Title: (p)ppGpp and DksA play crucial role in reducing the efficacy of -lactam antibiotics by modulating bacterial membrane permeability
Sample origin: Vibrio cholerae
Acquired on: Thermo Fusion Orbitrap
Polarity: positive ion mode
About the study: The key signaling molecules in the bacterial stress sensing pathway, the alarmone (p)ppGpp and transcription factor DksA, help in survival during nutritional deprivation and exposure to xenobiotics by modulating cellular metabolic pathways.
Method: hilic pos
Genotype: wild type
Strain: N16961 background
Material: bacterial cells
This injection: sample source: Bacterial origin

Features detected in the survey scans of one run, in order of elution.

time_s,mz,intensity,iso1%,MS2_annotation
415,191.1027,3.2e5,7,2;6-diaminopimelic acid; C7H14N2O4 [M+H]+
415,705.1850,2.4e5,27,
415,128.0707,1.9e5,-,C6H10NO2+
415,667.2292,1.4e5,-,
422,250.8079,1.2e5,-,
424,314.7875,2.9e5,-,
424,232.8418,2.6e5,-,
424,299.1983,1.8e5,17,
424,276.8316,1.5e5,-,
424,316.7857,1.1e5,-,
425,136.9403,2.8e7,2,
425,234.9173,2.5e7,4,
425,332.8944,1.5e7,7,
425,176.8754,1.1e7,1,
425,430.8713,3.5e6,8,
425,94.9298,3.0e6,-,
425,290.8837,2.6e6,5,
425,318.8786,2.5e6,5,
425,528.8482,1.7e6,-,
425,372.8294,1.6e6,6,
425,220.9016,1.5e6,3,
425,122.9246,1.2e6,-,
425,470.8064,8.5e5,6,
425,112.8959,7.7e5,-,
425,626.8252,6.9e5,-,
425,530.8460,6.9e5,-,
425,416.8556,5.6e5,-,
425,330.8188,5.2e5,-,
425,336.8905,5.2e5,-,
425,96.9279,4.7e5,-,
425,628.8046,4.6e5,-,
425,514.8326,4.2e5,-,
425,238.9134,4.0e5,-,
425,274.8523,3.9e5,-,
425,530.8279,3.9e5,7,
425,628.8234,3.8e5,-,
425,666.7604,3.5e5,-,
425,308.8498,3.4e5,-,
425,568.7834,3.0e5,-,
425,334.8736,2.9e5,-,
425,486.8377,2.8e5,-,
425,192.9066,2.8e5,-,
425,276.8680,2.6e5,-,
425,630.7839,2.6e5,-,
425,114.8929,2.6e5,-,
425,472.7857,2.4e5,-,
425,374.8087,2.1e5,-,
425,630.8027,2.0e5,-,
425,668.7397,2.0e5,-,
425,180.8716,1.9e5,-,
425,668.7586,1.9e5,-,
425,418.8537,1.8e5,-,
425,124.9227,1.7e5,-,
425,140.9365,1.7e5,-,
425,434.8672,1.7e5,-,
425,632.7631,1.6e5,-,
425,310.8473,1.6e5,-,
425,358.8138,1.5e5,-,
425,516.8306,1.5e5,-,
425,766.7164,1.5e5,-,
425,304.8629,1.4e5,-,
425,532.8070,1.4e5,-,
425,584.8148,1.4e5,-,
425,632.7820,1.3e5,-,
425,428.7959,1.3e5,-,
425,348.7849,1.3e5,-,
425,456.7908,1.3e5,-,
425,412.7646,1.2e5,-,
425,266.8392,1.2e5,-,
425,276.8505,1.2e5,-,
425,570.7816,1.2e5,-,
425,670.7378,1.2e5,-,
425,138.9195,1.1e5,-,
425,231.0994,1.1e5,-,
425,271.1307,1.1e5,-,
425,388.8607,1.1e5,-,
425,670.7189,1.1e5,-,
425,474.7650,1.0e5,-,
425,376.8068,1.0e5,-,
427,414.8974,3.1e5,-,
427,313.2140,2.9e5,20,
429,316.9204,1.1e6,-,
429,356.8555,1.6e5,-,
429,454.8325,1.1e5,-,
429,314.8449,1.1e5,-,
431,218.9433,3.8e6,4,
431,160.9014,2.7e6,-,
431,300.9464,1.8e6,-,
431,120.9664,9.3e5,-,
431,78.9558,5.5e5,-,
431,162.8995,3.9e5,-,
431,274.9098,3.3e5,-,
431,204.9276,1.6e5,-,
432,202.9694,3.4e6,4,
432,144.9276,2.0e6,-,
432,242.9619,1.1e6,-,
432,308.9336,9.7e5,-,
432,270.9567,6.9e5,-,
432,390.9366,6.2e5,-,
432,285.9758,3.9e5,-,
432,472.9397,3.0e5,-,
434,250.9491,1.5e6,-,
434,398.9239,5.7e5,-,
434,168.9460,2.0e5,-,
434,268.9154,1.9e5,-,
434,80.9480,1.7e5,-,
434,202.9435,1.3e5,-,
436,128.9536,8.4e6,-,
436,332.9522,8.4e5,6,
436,644.9331,6.0e5,15,
436,562.9301,5.4e5,-,
436,480.9270,5.1e5,-,
436,496.9583,4.7e5,-,
436,376.9421,3.5e5,-,
436,414.9553,3.4e5,-,
436,622.9513,3.3e5,16,
436,603.9318,2.4e5,-,
436,685.9347,2.3e5,-,
436,468.9465,2.2e5,-,
436,350.9183,1.8e5,-,
436,106.9966,1.5e5,-,
436,551.4510,1.3e5,-,
436,164.9301,1.3e5,-,
436,514.9246,1.3e5,-,
436,832.9002,1.2e5,-,
436,656.9136,1.2e5,-,
436,760.9325,1.2e5,-,
436,697.9152,1.1e5,-,
436,502.9401,1.1e5,-,
436,215.1254,1.0e5,-,
436,432.9216,1.0e5,-,
438,226.9880,6.6e6,4,
438,244.9540,5.6e5,-,
438,726.9362,5.6e5,14,
438,509.9480,5.5e5,-,
438,550.9495,5.4e5,-,
438,808.9392,5.1e5,19,
438,673.9541,4.3e5,-,
438,591.9511,4.1e5,-,
438,714.9557,4.1e5,-,
438,632.9525,3.9e5,-,
438,540.9482,3.5e5,10,
438,212.9722,3.4e5,-,
438,578.9615,3.1e5,-,
438,572.9641,3.0e5,-,
438,580.4723,2.9e5,48,
438,837.9601,2.6e5,-,
438,704.9543,2.6e5,19,
438,144.9849,2.5e5,-,
438,890.9424,2.3e5,21,
438,613.9639,2.2e5,-,
438,748.9491,1.6e5,-,
438,767.9374,1.5e5,-,
438,849.9410,1.5e5,-,
438,633.4545,1.5e5,-,
438,660.9646,1.4e5,-,
438,592.4529,1.4e5,-,
438,674.4558,1.4e5,-,
438,738.9169,1.4e5,-,
438,797.4603,1.4e5,-,
438,707.9482,1.3e5,-,
438,596.9274,1.3e5,-,
438,666.9459,1.3e5,-,
438,842.9353,1.1e5,-,
438,678.9297,1.1e5,-,
439,497.9674,1.1e6,-,
439,661.9733,7.9e5,12,
439,278.9440,4.1e5,-,
439,755.9572,3.7e5,-,
439,498.4691,3.1e5,-,
439,654.9669,2.5e5,-,
439,919.9637,1.7e5,-,
439,900.9762,1.7e5,-,
439,269.0521,1.6e5,-,
439,859.9737,1.5e5,-,
439,972.9457,1.2e5,-,
439,715.4574,1.2e5,-,
439,187.0268,1.1e5,-,
441,268.9986,8.7e7,6,
441,186.9954,5.5e7,4,
441,351.0017,4.1e7,9,
441,104.9924,3.3e7,2,
441,433.0049,3.1e7,11,
441,515.0079,2.1e7,13,
441,254.9829,7.8e6,5,
441,292.9598,7.3e6,5,
441,374.9628,5.5e6,8,
441,456.9658,3.8e6,10,
441,526.9882,3.4e6,8,
441,567.9897,3.2e6,9,
441,336.9859,3.0e6,9,
441,418.9889,2.9e6,9,
441,608.9912,2.2e6,8,
441,500.9920,2.1e6,11,
441,582.9951,1.7e6,16,
441,172.9798,1.5e6,-,
441,866.9812,1.3e6,20,
441,690.9942,1.2e6,13,
441,579.9706,1.1e6,12,
441,731.9958,9.7e5,13,
